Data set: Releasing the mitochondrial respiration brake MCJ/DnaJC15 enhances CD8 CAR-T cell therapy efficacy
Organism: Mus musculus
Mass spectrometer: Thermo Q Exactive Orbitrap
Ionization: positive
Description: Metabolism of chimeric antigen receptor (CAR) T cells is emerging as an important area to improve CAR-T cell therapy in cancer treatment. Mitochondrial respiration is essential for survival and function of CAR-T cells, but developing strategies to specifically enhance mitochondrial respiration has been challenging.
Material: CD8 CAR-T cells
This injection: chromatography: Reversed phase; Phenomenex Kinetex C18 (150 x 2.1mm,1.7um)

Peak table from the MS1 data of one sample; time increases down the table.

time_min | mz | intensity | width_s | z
2.27 | 182.009 | 1.0e5 | 3 | -
2.27 | 244.227 | 7.9e4 | 2 | -
2.27 | 700.573 | 6.6e4 | 13 | -
2.27 | 129.128 | 4.0e4 | 2 | -
2.27 | 86.097 | 3.9e4 | 15 | -
2.27 | 263.237 | 3.8e4 | 3 | -
2.28 | 183.988 | 5.3e4 | 4 | -
2.28 | 268.264 | 4.7e4 | 4 | -
2.28 | 734.527 | 4.5e4 | 2 | -
2.28 | 99.055 | 4.7e5 | 2 | -
2.28 | 424.363 | 3.7e4 | 4 | -
2.28 | 468.390 | 3.6e4 | 3 | -
2.29 | 174.128 | 1.5e5 | 101 | -
2.29 | 325.321 | 6.0e4 | 5 | -
2.29 | 419.250 | 2.2e5 | 10 | -
2.29 | 393.740 | 1.9e5 | 9 | 2
2.29 | 330.337 | 1.9e5 | 4 | 1
2.29 | 646.474 | 1.2e5 | 2 | 1
2.29 | 458.288 | 8.7e4 | 2 | 1
2.29 | 294.243 | 7.7e4 | 4 | -
2.29 | 690.500 | 7.7e4 | 2 | 1
2.29 | 420.764 | 7.3e4 | 6 | 2
2.29 | 797.530 | 6.5e4 | 6 | -
2.29 | 256.300 | 5.2e4 | 6 | -
2.29 | 417.750 | 4.1e4 | 7 | 2
2.29 | 735.662 | 3.8e4 | 8 | -
2.29 | 109.524 | 3.8e4 | 11 | -
2.29 | 111.020 | 8.8e5 | 16 | -
2.29 | 113.071 | 7.5e5 | 1 | -
2.29 | 124.087 | 6.5e5 | 2 | -
2.29 | 113.107 | 1.9e5 | 3 | -
2.29 | 153.113 | 1.8e5 | 3 | -
2.29 | 795.574 | 1.6e5 | 64 | -
2.29 | 163.098 | 1.6e5 | 3 | -
2.29 | 413.230 | 1.5e5 | 2 | 1
2.29 | 74.060 | 1.3e5 | 1 | -
2.29 | 435.212 | 1.1e5 | 2 | -
2.29 | 115.076 | 1.1e5 | 2 | -
2.29 | 72.081 | 9.5e4 | 1 | -
2.29 | 95.061 | 9.0e4 | 4 | -
2.29 | 407.756 | 7.3e4 | 8 | 2
2.29 | 125.071 | 7.2e4 | 2 | -
2.29 | 165.114 | 6.8e4 | 4 | -
2.29 | 422.751 | 6.2e4 | 6 | 2
2.29 | 186.185 | 5.9e4 | 4 | -
2.29 | 414.253 | 4.7e4 | 7 | -
2.29 | 91.505 | 4.3e4 | 6 | -
2.29 | 743.545 | 3.9e4 | 17 | -
2.29 | 172.956 | 3.8e4 | 9 | -
2.29 | 603.419 | 3.7e4 | 1 | -
2.29 | 701.576 | 3.6e4 | 13 | -
2.30 | 110.522 | 6.0e5 | 11 | -
2.30 | 130.533 | 3.5e5 | 11 | -
2.30 | 110.521 | 1.5e5 | 8 | -
2.30 | 88.509 | 1.3e5 | 10 | -
2.30 | 90.008 | 1.2e5 | 2 | -
2.30 | 110.519 | 9.4e4 | 9 | -
2.30 | 798.537 | 5.8e4 | 3 | -
2.30 | 255.232 | 4.6e4 | 3 | -
2.30 | 558.421 | 2.4e5 | 2 | 1
2.30 | 406.748 | 2.3e5 | 10 | 2
2.30 | 602.448 | 1.5e5 | 3 | 1
2.30 | 111.522 | 8.9e4 | 5 | -
2.30 | 571.429 | 8.9e4 | 6 | 2
2.30 | 159.969 | 7.1e4 | 12 | -
2.30 | 593.944 | 6.2e4 | 7 | -
2.30 | 152.995 | 5.6e4 | 9 | -
2.30 | 112.520 | 4.8e4 | 5 | -
2.30 | 138.995 | 4.1e4 | 14 | -
2.30 | 354.285 | 4.1e4 | 2 | -
2.30 | 131.974 | 3.7e4 | 7 | -
2.31 | 154.990 | 9.5e5 | 12 | 1
2.31 | 581.406 | 3.8e4 | 1 | 2
2.31 | 810.032 | 3.6e4 | 3 | -
2.31 | 514.395 | 2.7e5 | 2 | 1
2.31 | 798.031 | 5.4e4 | 7 | -
2.31 | 422.348 | 3.8e4 | 2 | -
2.31 | 519.351 | 3.8e4 | 2 | -
2.32 | 537.380 | 9.3e4 | 2 | 2
2.32 | 559.393 | 7.4e4 | 2 | 2
2.32 | 320.256 | 4.8e4 | 4 | -
2.32 | 198.185 | 3.6e4 | 3 | -
2.32 | 83.060 | 4.5e5 | 2 | -
2.32 | 109.023 | 4.2e5 | 10 | -
2.32 | 280.264 | 3.3e5 | 4 | 1
2.32 | 99.055 | 3.0e5 | 2 | -
2.32 | 470.369 | 2.9e5 | 2 | 1
2.32 | 87.092 | 1.4e5 | 2 | -
2.32 | 163.991 | 1.3e5 | 11 | -
2.32 | 111.092 | 1.2e5 | 1 | -
2.32 | 97.076 | 6.9e4 | 2 | -
2.32 | 197.154 | 4.4e4 | 6 | -
2.32 | 475.324 | 4.4e4 | 2 | -
2.33 | 182.985 | 1.1e6 | 15 | -
2.33 | 141.959 | 3.9e5 | 13 | -
2.33 | 426.343 | 2.7e5 | 2 | 1
2.33 | 118.528 | 1.4e5 | 9 | -
2.33 | 90.009 | 1.3e5 | 4 | -
2.33 | 515.367 | 1.0e5 | 2 | 2
2.33 | 99.014 | 9.3e4 | 4 | -
2.33 | 111.522 | 8.4e4 | 6 | -
2.33 | 186.981 | 8.1e4 | 14 | -
2.33 | 431.298 | 7.0e4 | 3 | -
2.33 | 382.316 | 2.4e5 | 2 | 1
2.33 | 209.154 | 2.1e5 | 2 | 1
2.33 | 205.017 | 1.9e5 | 12 | -
2.33 | 493.353 | 1.6e5 | 2 | 2
2.33 | 387.272 | 1.0e5 | 2 | -
2.33 | 271.227 | 4.5e4 | 3 | -
2.34 | 113.071 | 4.4e5 | 2 | -
2.34 | 124.087 | 3.4e5 | 1 | -
2.34 | 128.118 | 1.6e5 | 2 | -
2.34 | 126.103 | 1.5e5 | 2 | -
2.34 | 112.087 | 8.5e4 | 2 | -
2.34 | 401.341 | 5.2e4 | 5 | -
2.34 | 471.340 | 2.1e5 | 3 | 2
2.34 | 338.290 | 1.4e5 | 3 | -
2.34 | 321.264 | 7.3e4 | 2 | -
2.34 | 343.246 | 7.1e4 | 3 | -
2.34 | 180.990 | 7.0e4 | 14 | -
2.34 | 473.818 | 5.0e4 | 2 | 2
2.34 | 546.366 | 4.8e4 | 1 | -
2.34 | 531.690 | 4.4e4 | 3 | -
2.34 | 131.035 | 4.2e4 | 9 | -
2.34 | 449.327 | 2.1e5 | 3 | 2
2.34 | 277.237 | 1.1e5 | 2 | -
2.34 | 294.264 | 1.0e5 | 2 | -
2.34 | 451.805 | 7.6e4 | 3 | 2
2.34 | 322.295 | 4.7e4 | 2 | -
2.35 | 267.172 | 6.9e5 | 2 | 1
2.35 | 68.994 | 7.2e4 | 7 | -
2.35 | 211.109 | 7.0e4 | 2 | -
2.35 | 77.999 | 5.4e4 | 7 | -
2.35 | 427.816 | 9.7e4 | 2 | 2
2.35 | 299.219 | 8.1e4 | 2 | -
2.35 | 429.792 | 7.7e4 | 2 | 2
2.35 | 219.195 | 7.0e4 | 2 | -
2.35 | 243.136 | 6.2e4 | 2 | -
2.35 | 667.177 | 4.6e4 | 6 | -
2.35 | 312.326 | 3.9e4 | 7 | -
2.36 | 200.201 | 6.3e5 | 2 | 1
2.36 | 235.169 | 1.6e5 | 2 | 1
2.36 | 312.230 | 9.2e4 | 2 | -
2.36 | 289.154 | 6.6e4 | 2 | -
2.36 | 722.480 | 5.3e4 | 2 | -
2.36 | 286.310 | 4.4e4 | 7 | -
2.36 | 296.258 | 2.4e5 | 4 | 1
2.36 | 318.240 | 8.4e4 | 3 | -
2.36 | 204.138 | 6.6e4 | 2 | -
2.36 | 110.018 | 5.1e4 | 8 | -
2.36 | 744.493 | 4.7e4 | 3 | -
2.36 | 282.298 | 4.1e4 | 7 | -
2.37 | 427.314 | 1.6e5 | 2 | 1
2.37 | 395.363 | 1.0e5 | 3 | -
2.37 | 99.014 | 5.8e4 | 4 | -
2.37 | 700.467 | 5.3e4 | 2 | 2
2.37 | 734.568 | 2.4e5 | 2 | -
2.37 | 748.545 | 1.2e5 | 2 | 1
2.37 | 620.437 | 6.7e4 | 2 | -
2.37 | 407.779 | 4.7e4 | 2 | -
2.37 | 341.316 | 4.4e4 | 4 | -
2.37 | 732.243 | 4.2e4 | 7 | 1
2.37 | 664.464 | 3.7e4 | 2 | 1
2.38 | 83.061 | 7.7e5 | 1 | -
2.38 | 113.071 | 6.5e5 | 1 | -
2.38 | 703.215 | 3.8e5 | 6 | 1
2.38 | 99.056 | 2.8e5 | 1 | -
2.38 | 704.516 | 2.1e5 | 2 | 1
2.38 | 281.295 | 2.1e5 | 6 | -
2.38 | 365.136 | 1.0e5 | 2 | -
2.38 | 576.411 | 1.0e5 | 2 | 1
2.38 | 355.224 | 9.4e4 | 2 | -
2.38 | 549.416 | 7.4e4 | 7 | 2
2.38 | 709.167 | 4.9e4 | 6 | -
2.38 | 656.943 | 4.6e4 | 2 | -
2.38 | 792.567 | 4.4e4 | 2 | -
2.38 | 722.981 | 4.4e4 | 2 | -
2.38 | 90.008 | 1.2e5 | 2 | -
2.38 | 502.293 | 6.5e4 | 14 | -
2.38 | 163.075 | 4.5e4 | 2 | -
2.38 | 665.445 | 4.4e4 | 2 | -
2.38 | 709.472 | 3.9e4 | 2 | -
2.38 | 660.490 | 2.7e5 | 2 | 1
2.38 | 634.427 | 6.1e4 | 2 | -
2.38 | 678.453 | 5.9e4 | 3 | 2
2.39 | 532.385 | 1.6e5 | 2 | 1
2.39 | 621.419 | 7.3e4 | 2 | -
2.39 | 388.342 | 4.0e4 | 5 | -
2.39 | 406.280 | 3.9e4 | 2 | -
2.39 | 98.014 | 3.7e4 | 8 | -
2.39 | 465.259 | 3.7e4 | 2 | -
2.39 | 702.214 | 6.3e5 | 6 | -
2.39 | 616.463 | 4.2e5 | 2 | 1
2.39 | 488.358 | 4.0e5 | 2 | 1
2.39 | 242.284 | 2.6e5 | 6 | 1
2.39 | 819.477 | 2.5e5 | 2 | 1
2.39 | 493.314 | 1.6e5 | 2 | 1
2.39 | 299.162 | 1.5e5 | 2 | -
2.39 | 472.340 | 1.3e5 | 2 | 1
2.39 | 344.316 | 1.1e5 | 4 | 1
2.39 | 437.207 | 1.1e5 | 2 | 1
2.39 | 814.521 | 1.1e5 | 2 | -
2.39 | 443.277 | 1.1e5 | 2 | 1
2.39 | 668.619 | 1.0e5 | 45 | -
2.39 | 656.440 | 7.1e4 | 2 | -
2.39 | 99.813 | 6.4e4 | 2 | -
2.39 | 612.414 | 6.4e4 | 3 | 2
2.40 | 444.332 | 9.8e5 | 2 | 1
2.40 | 405.261 | 7.2e5 | 2 | 1
2.40 | 572.437 | 4.7e5 | 3 | 1
2.40 | 449.287 | 4.0e5 | 2 | 1
2.40 | 428.337 | 3.1e5 | 2 | -
2.40 | 472.363 | 1.6e5 | 2 | 1
2.40 | 730.246 | 9.8e4 | 7 | -
2.40 | 383.204 | 9.1e4 | 2 | -
2.40 | 577.392 | 9.0e4 | 2 | -
2.40 | 90.008 | 8.7e4 | 2 | -
2.40 | 590.401 | 7.7e4 | 2 | 2
2.40 | 708.170 | 7.5e4 | 6 | -
2.40 | 306.264 | 7.1e4 | 2 | -
2.40 | 588.414 | 6.4e4 | 3 | -
2.40 | 527.403 | 6.4e4 | 7 | 2
2.40 | 300.290 | 5.8e4 | 5 | -
2.40 | 634.929 | 4.0e4 | 2 | -
2.40 | 221.154 | 3.7e4 | 2 | -
2.40 | 383.279 | 1.2e5 | 2 | 1
2.40 | 67.042 | 8.8e4 | 66 | -
2.41 | 528.411 | 5.7e5 | 3 | -
2.41 | 113.071 | 4.7e5 | 1 | -
2.41 | 83.060 | 3.3e5 | 1 | -
2.41 | 99.056 | 2.5e5 | 1 | -
2.41 | 183.988 | 3.9e4 | 4 | -
2.41 | 544.388 | 1.1e5 | 3 | 2
2.42 | 484.385 | 6.7e5 | 2 | 1
2.42 | 707.169 | 1.0e5 | 7 | -
2.42 | 533.366 | 8.5e4 | 3 | 1
2.42 | 429.341 | 7.8e4 | 2 | -
2.42 | 566.401 | 7.4e4 | 2 | 2
2.42 | 546.374 | 5.7e4 | 2 | -
2.42 | 356.280 | 5.1e5 | 2 | 1
2.42 | 361.235 | 3.5e5 | 2 | 1
2.42 | 400.342 | 3.1e5 | 4 | 1
2.42 | 384.311 | 1.8e5 | 2 | 1
2.42 | 529.414 | 1.5e5 | 3 | -
2.42 | 489.340 | 1.0e5 | 3 | 1
2.42 | 468.389 | 6.1e4 | 2 | -
2.42 | 568.388 | 5.9e4 | 2 | -
2.42 | 731.246 | 5.7e4 | 7 | -
2.42 | 529.881 | 3.7e4 | 3 | -
2.42 | 820.526 | 3.7e4 | 19 | -
2.42 | 512.416 | 3.6e4 | 2 | -
2.43 | 440.358 | 6.0e5 | 2 | 1
2.43 | 522.374 | 1.5e5 | 2 | 2
2.43 | 282.279 | 1.5e5 | 6 | -
2.43 | 502.348 | 7.8e4 | 3 | 2
2.43 | 524.852 | 4.8e4 | 2 | 2
2.43 | 111.522 | 3.7e4 | 1 | -
2.43 | 279.159 | 9.9e5 | 2 | 1
2.43 | 149.023 | 4.9e5 | 2 | 1
2.43 | 396.332 | 4.3e5 | 2 | 1
2.43 | 401.287 | 2.2e5 | 2 | 1
2.43 | 205.086 | 1.7e5 | 2 | 1
2.43 | 424.363 | 5.8e4 | 3 | -
2.43 | 669.623 | 5.8e4 | 32 | -
2.43 | 124.087 | 4.0e5 | 2 | -
2.43 | 500.361 | 2.3e5 | 2 | 2
2.43 | 335.279 | 1.0e5 | 2 | -
2.43 | 480.335 | 9.8e4 | 3 | 2
2.43 | 524.361 | 7.8e4 | 2 | -
2.43 | 380.337 | 6.1e4 | 3 | -
2.43 | 746.527 | 6.0e4 | 2 | -
2.44 | 144.982 | 7.1e5 | 28 | -
2.44 | 478.348 | 2.7e5 | 2 | 2
2.44 | 352.306 | 2.5e5 | 2 | 1
2.44 | 308.280 | 2.0e5 | 2 | -
2.44 | 357.261 | 1.6e5 | 2 | 1
2.44 | 480.826 | 8.4e4 | 2 | 2
2.44 | 502.839 | 5.0e4 | 2 | -
2.44 | 482.813 | 4.3e4 | 2 | -
2.44 | 313.235 | 1.6e5 | 2 | 1
2.44 | 291.253 | 1.4e5 | 2 | 1
2.44 | 336.311 | 9.8e4 | 2 | -
2.44 | 458.322 | 5.5e4 | 2 | -
2.44 | 505.390 | 4.5e4 | 8 | -
2.45 | 456.335 | 3.1e5 | 2 | 2
2.45 | 90.008 | 4.9e4 | 3 | -
2.45 | 111.522 | 3.8e4 | 2 | -
2.45 | 458.813 | 1.1e5 | 2 | 2
2.45 | 658.474 | 9.4e4 | 2 | 1
2.45 | 702.501 | 6.9e4 | 2 | -
2.45 | 463.343 | 3.8e4 | 2 | -
2.46 | 434.322 | 2.4e5 | 2 | 2
2.46 | 436.799 | 1.4e5 | 2 | 2
2.46 | 614.448 | 1.3e5 | 2 | 1
2.46 | 850.610 | 5.0e4 | 2 | 1
2.46 | 460.800 | 4.1e4 | 2 | -
2.46 | 163.117 | 4.6e4 | 2 | -
2.46 | 810.558 | 3.8e4 | 2 | -
2.47 | 570.421 | 9.9e4 | 2 | 1
2.47 | 414.786 | 6.6e4 | 3 | -
2.47 | 806.585 | 5.6e4 | 2 | -
2.47 | 766.534 | 8.5e4 | 3 | -
2.47 | 83.061 | 8.4e5 | 1 | -
2.47 | 113.071 | 7.2e5 | 2 | -
2.47 | 99.055 | 6.5e5 | 1 | -
2.47 | 124.087 | 5.6e5 | 1 | -
2.47 | 87.092 | 3.4e5 | 3 | -
2.47 | 101.071 | 1.5e5 | 5 | -
2.47 | 762.558 | 1.3e5 | 3 | 1
2.47 | 153.113 | 1.3e5 | 1 | -
2.47 | 122.071 | 1.0e5 | 3 | -
2.47 | 95.061 | 8.9e4 | 4 | -
2.47 | 526.395 | 8.3e4 | 2 | -
2.47 | 155.129 | 7.6e4 | 1 | -
2.47 | 167.129 | 5.4e4 | 9 | -
2.47 | 111.522 | 4.0e4 | 1 | -
2.48 | 426.358 | 1.3e5 | 5 | 1
2.48 | 268.300 | 9.9e4 | 8 | -
2.48 | 722.506 | 9.7e4 | 3 | 1
2.48 | 415.288 | 4.1e4 | 2 | -
2.48 | 718.532 | 2.3e5 | 2 | 1
2.48 | 482.369 | 4.1e4 | 2 | -
2.48 | 441.329 | 3.7e4 | 2 | -
2.49 | 678.479 | 1.6e5 | 2 | 1
2.49 | 280.264 | 6.8e4 | 3 | -
2.49 | 320.256 | 3.9e4 | 3 | -
2.49 | 723.487 | 3.8e4 | 2 | -
2.49 | 674.505 | 3.5e5 | 2 | 1
2.49 | 298.274 | 5.6e4 | 3 | -
2.49 | 679.461 | 4.6e4 | 2 | -
2.49 | 639.448 | 4.5e4 | 3 | 2
2.50 | 630.479 | 4.8e5 | 2 | 1
2.50 | 634.453 | 1.9e5 | 2 | 1
2.50 | 617.435 | 7.1e4 | 2 | 2
2.50 | 635.435 | 7.1e4 | 2 | 1
2.50 | 111.522 | 3.9e4 | 2 | -
2.51 | 590.427 | 2.5e5 | 3 | 1
2.51 | 595.422 | 9.5e4 | 2 | 2
2.51 | 591.408 | 8.9e4 | 2 | -
2.51 | 712.495 | 5.1e4 | 5 | 2
2.51 | 586.453 | 5.6e5 | 2 | 1
2.51 | 551.356 | 5.6e4 | 3 | -
2.52 | 546.400 | 2.7e5 | 3 | 1
2.52 | 805.054 | 3.7e4 | 28 | -
2.52 | 542.427 | 7.3e5 | 2 | 1
2.52 | 83.061 | 3.4e5 | 2 | -
2.52 | 502.374 | 3.1e5 | 3 | 1
2.52 | 99.055 | 2.9e5 | 2 | -
2.52 | 124.087 | 2.8e5 | 1 | -
2.52 | 573.408 | 1.3e5 | 2 | 2
2.52 | 507.330 | 1.2e5 | 2 | 1
2.52 | 547.382 | 9.9e4 | 2 | 1
2.52 | 486.379 | 5.7e4 | 3 | -
2.52 | 575.886 | 4.9e4 | 2 | 2
2.52 | 314.342 | 4.2e4 | 5 | -
2.52 | 780.046 | 3.9e4 | 34 | -
2.52 | 530.405 | 3.8e4 | 2 | -
2.52 | 256.300 | 3.6e4 | 9 | -
2.52 | 458.348 | 2.9e5 | 3 | 1
2.52 | 551.395 | 1.8e5 | 3 | 1
2.52 | 485.290 | 6.5e4 | 3 | -
2.53 | 463.303 | 1.5e5 | 3 | 1
2.53 | 668.469 | 6.4e4 | 5 | 2
2.53 | 325.358 | 4.1e4 | 5 | -
2.53 | 526.432 | 3.6e4 | 3 | -
2.53 | 498.400 | 6.8e5 | 3 | 1
2.53 | 414.321 | 1.2e5 | 3 | 1
2.53 | 111.092 | 1.1e5 | 3 | -
2.53 | 503.356 | 1.1e5 | 3 | 1
2.53 | 507.272 | 9.4e4 | 2 | 1
2.53 | 419.277 | 8.6e4 | 2 | 1
2.53 | 553.873 | 5.3e4 | 2 | 2
2.53 | 482.405 | 5.0e4 | 3 | -
2.54 | 454.374 | 5.9e5 | 2 | 1
2.54 | 529.382 | 2.6e5 | 2 | 2
2.54 | 530.348 | 2.2e5 | 2 | 1
2.54 | 459.329 | 1.9e5 | 2 | 1
2.54 | 286.310 | 1.5e5 | 6 | -
2.54 | 502.317 | 1.4e5 | 2 | 1
2.54 | 646.456 | 1.0e5 | 5 | -
2.54 | 551.897 | 9.5e4 | 2 | 2
2.54 | 690.482 | 5.8e4 | 5 | -
2.54 | 442.353 | 4.7e4 | 3 | -
2.54 | 370.295 | 4.4e4 | 2 | -
2.54 | 375.251 | 3.9e4 | 2 | -
2.54 | 90.008 | 4.6e4 | 2 | -
2.55 | 428.374 | 6.2e5 | 8 | 1
2.55 | 410.348 | 3.6e5 | 2 | 1
2.55 | 415.303 | 1.9e5 | 2 | 1
2.55 | 531.860 | 8.2e4 | 2 | 2
2.55 | 624.944 | 6.5e4 | 6 | 2
2.55 | 626.920 | 5.1e4 | 2 | 2
2.55 | 507.369 | 3.5e5 | 3 | 2
2.55 | 366.321 | 2.1e5 | 3 | 1
2.55 | 371.277 | 1.6e5 | 2 | 1
2.55 | 509.847 | 1.3e5 | 2 | 2
2.55 | 602.430 | 1.2e5 | 6 | 1
2.55 | 349.295 | 8.3e4 | 2 | -
2.55 | 394.353 | 7.0e4 | 2 | -
2.55 | 438.379 | 6.6e4 | 2 | -
